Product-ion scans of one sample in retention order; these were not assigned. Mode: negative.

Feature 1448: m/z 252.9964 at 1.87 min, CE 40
<mz>71.013 72.048 72.992 74.990 96.960 114.951 115.002 133.013 151.008 152.173 190.050 252.999</mz>
<I>35 3 5 3 14 4 100 66 6 4 4 9</I>

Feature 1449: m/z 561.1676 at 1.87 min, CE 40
<mz>96.960 96.969 127.826 300.982 303.696 561.176</mz>
<I>30 13 10 100 13 33</I>

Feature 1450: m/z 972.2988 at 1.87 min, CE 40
<mz>73.313 78.281 82.547 103.265 156.448 167.356 221.560 221.582 264.789 300.970 301.037 331.526</mz>
<I>36 28 32 39 32 28 71 47 36 100 55 31</I>

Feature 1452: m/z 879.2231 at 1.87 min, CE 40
<mz>71.925 85.017 300.987 714.408 714.553</mz>
<I>7 8 100 15 15</I>

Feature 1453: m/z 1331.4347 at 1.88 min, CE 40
<mz>300.997 319.658 319.703 391.658 709.649 709.782 843.178</mz>
<I>100 15 14 13 23 27 15</I>

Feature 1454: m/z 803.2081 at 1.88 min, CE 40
<mz>67.973 71.048 74.900 140.048 204.179 216.870 216.895 300.970 301.005 569.550 605.463</mz>
<I>13 13 13 15 14 20 100 19 30 16 16</I>

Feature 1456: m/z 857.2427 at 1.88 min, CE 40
<mz>62.575 62.578 115.689 213.709 301.000 710.637 807.080</mz>
<I>11 32 12 12 100 31 11</I>

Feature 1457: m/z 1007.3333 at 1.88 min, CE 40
<mz>79.003 82.926 214.001 214.028 300.997 303.732 457.538 887.793</mz>
<I>10 9 100 54 46 11 12 12</I>

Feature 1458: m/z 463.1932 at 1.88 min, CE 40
<mz>59.013 71.013 89.024 216.240 262.896 301.003 445.189 463.200</mz>
<I>18 14 18 100 11 22 44 23</I>

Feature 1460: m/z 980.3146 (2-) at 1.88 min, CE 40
<mz>171.255 276.033 300.964 301.006 379.578 709.214 980.319 1517.035 1751.771</mz>
<I>18 22 48 100 25 58 29 23 24</I>

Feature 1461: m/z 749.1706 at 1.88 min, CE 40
<mz>59.899 233.143 300.991 336.913 381.745 608.073</mz>
<I>24 26 100 28 26 27</I>

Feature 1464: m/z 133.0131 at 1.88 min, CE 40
<mz>56.533 62.480 62.483 102.245 105.648 111.357</mz>
<I>55 100 74 56 52 50</I>

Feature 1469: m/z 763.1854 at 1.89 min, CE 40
<mz>54.084 78.958 92.868 96.959 96.968 123.137 132.821 134.078 155.183 192.153 300.989 534.516 655.061</mz>
<I>6 20 6 100 33 5 5 5 5 6 12 6 5</I>

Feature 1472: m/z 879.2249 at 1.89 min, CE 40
<mz>82.032 182.860 186.158 228.748 244.917 292.133 300.995 392.417 491.524 494.909</mz>
<I>23 26 29 23 23 26 100 23 26 29</I>

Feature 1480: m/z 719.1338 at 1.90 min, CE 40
<mz>62.165 62.390 120.554 146.444 216.242 216.268 300.990 314.508 418.531</mz>
<I>17 33 19 18 66 100 53 20 19</I>

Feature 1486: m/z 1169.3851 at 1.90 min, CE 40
<mz>102.067 111.086 123.957 136.181 301.007 638.045 710.073</mz>
<I>18 17 16 18 100 19 33</I>

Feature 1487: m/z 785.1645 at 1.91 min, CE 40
<mz>77.991 96.960 213.753 213.778 300.997 342.213 610.882 612.978</mz>
<I>8 11 100 18 33 6 7 8</I>

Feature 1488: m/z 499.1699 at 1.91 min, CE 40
<mz>136.024 172.894 229.825 301.005 445.190 499.173</mz>
<I>21 18 19 29 32 100</I>

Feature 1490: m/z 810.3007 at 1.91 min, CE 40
<mz>140.064 300.990 497.914 499.142</mz>
<I>48 100 41 40</I>

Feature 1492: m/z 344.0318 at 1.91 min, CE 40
<mz>79.940 83.014 98.967 128.035 133.013 165.992 183.018 197.036 223.014 300.998 310.049 344.033</mz>
<I>8 8 7 17 8 8 10 16 9 70 23 100</I>

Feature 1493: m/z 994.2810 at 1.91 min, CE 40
<mz>161.977 205.123 216.239 233.235 300.991 446.296 545.735</mz>
<I>11 11 100 11 32 11 11</I>

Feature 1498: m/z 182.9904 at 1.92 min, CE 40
<mz>71.013 115.003 124.016 137.021 168.005</mz>
<I>36 100 3 3 6</I>

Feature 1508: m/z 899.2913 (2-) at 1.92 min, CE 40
<mz>150.400 193.613 215.567 260.803 300.976 301.010 393.934 1660.834</mz>
<I>9 9 100 10 15 13 9 10</I>

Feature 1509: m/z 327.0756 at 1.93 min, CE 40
<mz>59.013 71.013 72.993 74.969 85.029 101.024 113.024 119.930 152.918 165.023 190.930 300.979 312.059 327.075</mz>
<I>11 16 7 7 12 12 9 7 15 8 9 11 9 100</I>

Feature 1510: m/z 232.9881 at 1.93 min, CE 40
<mz>96.960 96.969 136.084 145.008 161.004 188.950 188.999 214.917 232.988</mz>
<I>20 21 8 91 10 25 50 15 100</I>

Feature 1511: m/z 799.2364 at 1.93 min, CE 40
<mz>89.989 216.862 300.988 687.196 718.576</mz>
<I>10 100 31 13 12</I>

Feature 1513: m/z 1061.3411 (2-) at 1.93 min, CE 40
<mz>145.829 195.778 300.969 301.011 321.448 710.345</mz>
<I>29 29 100 89 34 70</I>

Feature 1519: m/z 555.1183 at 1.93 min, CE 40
<mz>87.008 88.002 169.913 213.004 220.068 300.992</mz>
<I>54 26 36 75 100 50</I>

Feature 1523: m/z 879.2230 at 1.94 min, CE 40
<mz>110.107 214.201 214.227 280.286 300.990 764.883</mz>
<I>10 100 66 12 47 13</I>

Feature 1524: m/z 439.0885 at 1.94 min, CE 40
<mz>63.967 78.958 96.960 96.969 217.072 300.995 406.897 439.091</mz>
<I>6 37 97 100 40 17 7 9</I>

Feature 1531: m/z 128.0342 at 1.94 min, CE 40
<mz>62.420 72.699 92.042 94.270 109.539 113.274 114.135</mz>
<I>100 76 80 79 88 90 81</I>

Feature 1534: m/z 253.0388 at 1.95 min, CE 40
<mz>71.013 72.993 74.990 96.960 114.951 114.985 115.003 117.019 133.013 136.986 151.008 152.917 164.968 166.947 253.038</mz>
<I>33 4 4 6 4 15 100 4 18 4 7 3 5 5 15</I>

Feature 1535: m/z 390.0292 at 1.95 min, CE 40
<mz>183.994 192.995 232.926 293.944 298.037 300.997 310.040 344.024 344.123 390.034</mz>
<I>20 13 13 12 23 22 38 100 13 18</I>

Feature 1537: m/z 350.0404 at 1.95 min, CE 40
<mz>59.013 89.884 96.012 128.036 144.046 160.008 167.044 181.991 218.014 218.039 268.859 301.008 304.058 350.039</mz>
<I>12 12 10 20 11 30 18 24 57 18 12 19 46 100</I>

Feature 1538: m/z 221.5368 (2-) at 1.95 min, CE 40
<mz>59.013 71.013 85.029 89.024 92.995 101.024 113.002 113.025 116.471 141.019 145.402 161.048 191.000 192.929 206.024 217.982 218.024 301.005</mz>
<I>35 23 21 28 100 26 64 16 17 23 16 21 23 28 29 18 42 19</I>

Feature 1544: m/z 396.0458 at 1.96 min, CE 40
<mz>65.017 79.093 108.976 128.035 230.955 300.966 301.008 304.056 328.063 350.040</mz>
<I>13 12 12 18 14 30 81 18 44 100</I>

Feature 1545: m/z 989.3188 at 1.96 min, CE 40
<mz>164.055 215.881 215.907 300.982 410.436 468.361</mz>
<I>20 100 62 57 19 18</I>

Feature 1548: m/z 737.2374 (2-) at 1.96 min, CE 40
<mz>112.050 119.259 215.821 215.847 300.995 716.641 737.232</mz>
<I>11 12 25 100 28 14 33</I>

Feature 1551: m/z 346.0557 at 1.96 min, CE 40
<mz>78.958 96.969 134.046 215.042 215.068 300.968 301.007 346.057</mz>
<I>100 29 15 9 15 4 3 71</I>

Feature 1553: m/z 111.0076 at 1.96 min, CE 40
<mz>50.102 54.321 61.170 62.443 70.213 74.422 94.270 111.009</mz>
<I>49 40 40 77 38 42 43 100</I>

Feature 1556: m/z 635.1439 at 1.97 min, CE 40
<mz>60.072 91.934 104.932 290.782 300.994 463.396</mz>
<I>44 39 45 47 100 41</I>

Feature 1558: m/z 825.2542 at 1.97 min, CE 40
<mz>89.054 135.844 158.966 242.235 300.970 301.010 742.484</mz>
<I>42 50 40 45 82 100 46</I>

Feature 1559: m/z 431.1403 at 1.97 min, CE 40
<mz>89.024 98.046 113.997 162.842 184.149 271.266 300.997</mz>
<I>87 24 23 25 27 25 100</I>

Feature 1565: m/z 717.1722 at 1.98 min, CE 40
<mz>65.057 68.954 87.008 218.010 300.991 435.324 575.889</mz>
<I>23 22 23 100 59 26 30</I>

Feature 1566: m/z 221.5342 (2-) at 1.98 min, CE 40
<mz>59.013 62.422 68.973 71.013 85.029 92.994 101.024 113.002 113.025 141.020 156.992 190.999 192.930 206.023 214.303 226.919 263.906 301.011</mz>
<I>17 15 7 10 10 42 10 27 8 10 12 10 15 13 100 7 7 14</I>

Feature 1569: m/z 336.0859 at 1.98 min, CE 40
<mz>115.004 214.793 278.265 301.002</mz>
<I>15 100 8 21</I>

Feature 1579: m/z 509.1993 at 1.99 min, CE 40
<mz>65.894 111.009 134.034 259.323 300.984 445.186</mz>
<I>37 53 41 45 96 100</I>

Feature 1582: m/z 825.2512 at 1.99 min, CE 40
<mz>166.892 300.953 301.014 494.278 709.768 790.328</mz>
<I>50 100 79 65 61 57</I>

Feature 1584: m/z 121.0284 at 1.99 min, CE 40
<mz>50.406 51.830 55.060 57.084 62.392 62.396 71.600 81.204 99.766 121.028</mz>
<I>5 5 5 5 5 7 6 5 6 100</I>

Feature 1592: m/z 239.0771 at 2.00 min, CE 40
<mz>58.995 74.990 78.958 96.959 130.993 135.983 136.991 166.034 166.911 215.268 221.068 232.226</mz>
<I>10 50 16 18 21 14 63 9 20 100 12 9</I>

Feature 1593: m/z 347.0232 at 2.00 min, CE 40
<mz>53.924 75.072 78.954 78.958 87.008 96.969 111.009 172.977 181.099 191.019 215.225 215.255 242.986 267.113 278.235 300.986</mz>
<I>15 14 16 72 33 25 64 22 15 100 17 75 22 31 15 32</I>

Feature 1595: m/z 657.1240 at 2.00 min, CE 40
<mz>71.962 243.309 275.089 300.993 306.078 386.961</mz>
<I>40 34 36 100 44 36</I>

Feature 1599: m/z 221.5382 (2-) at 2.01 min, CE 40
<mz>59.013 62.414 71.013 87.008 92.995 101.024 108.750 113.002 131.035 135.666 161.045 176.999 190.999 192.930 206.023 214.758 241.345 300.984</mz>
<I>17 10 17 10 33 11 8 27 9 8 9 8 10 21 10 100 9 27</I>

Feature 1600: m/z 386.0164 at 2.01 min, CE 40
<mz>89.046 121.098 163.016 181.060 301.002 328.061 350.045</mz>
<I>19 22 20 23 100 67 39</I>

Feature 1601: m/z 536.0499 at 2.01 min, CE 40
<mz>52.028 111.009 191.020 300.983 344.022 417.466</mz>
<I>11 16 16 100 12 13</I>

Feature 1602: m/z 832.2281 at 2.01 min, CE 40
<mz>63.003 130.172 300.970 301.005 753.278</mz>
<I>36 40 81 100 50</I>

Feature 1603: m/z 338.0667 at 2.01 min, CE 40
<mz>66.981 79.970 127.930 128.034 299.310 300.966 301.008 338.071</mz>
<I>25 27 26 44 29 53 100 47</I>

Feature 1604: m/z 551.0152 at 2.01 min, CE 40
<mz>112.072 117.025 194.025 213.854 300.992 358.991 376.323</mz>
<I>37 39 44 43 100 76 45</I>

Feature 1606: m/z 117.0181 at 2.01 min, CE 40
<mz>53.631 62.357 63.816 77.161 96.215</mz>
<I>100 100 95 96 99</I>

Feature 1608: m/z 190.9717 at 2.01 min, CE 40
<mz>57.033 85.028 87.008 111.008 129.018 173.008</mz>
<I>4 22 37 100 7 3</I>

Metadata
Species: Triticum aestivum
Acquired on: Thermo Q Exactive HF-X Orbitrap
Run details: extract: 80% methanol; method: negative polarity, C18; strain: Zhoumai 22; material: grain; sample source: wheat grains; cultivar: ZM22
Study: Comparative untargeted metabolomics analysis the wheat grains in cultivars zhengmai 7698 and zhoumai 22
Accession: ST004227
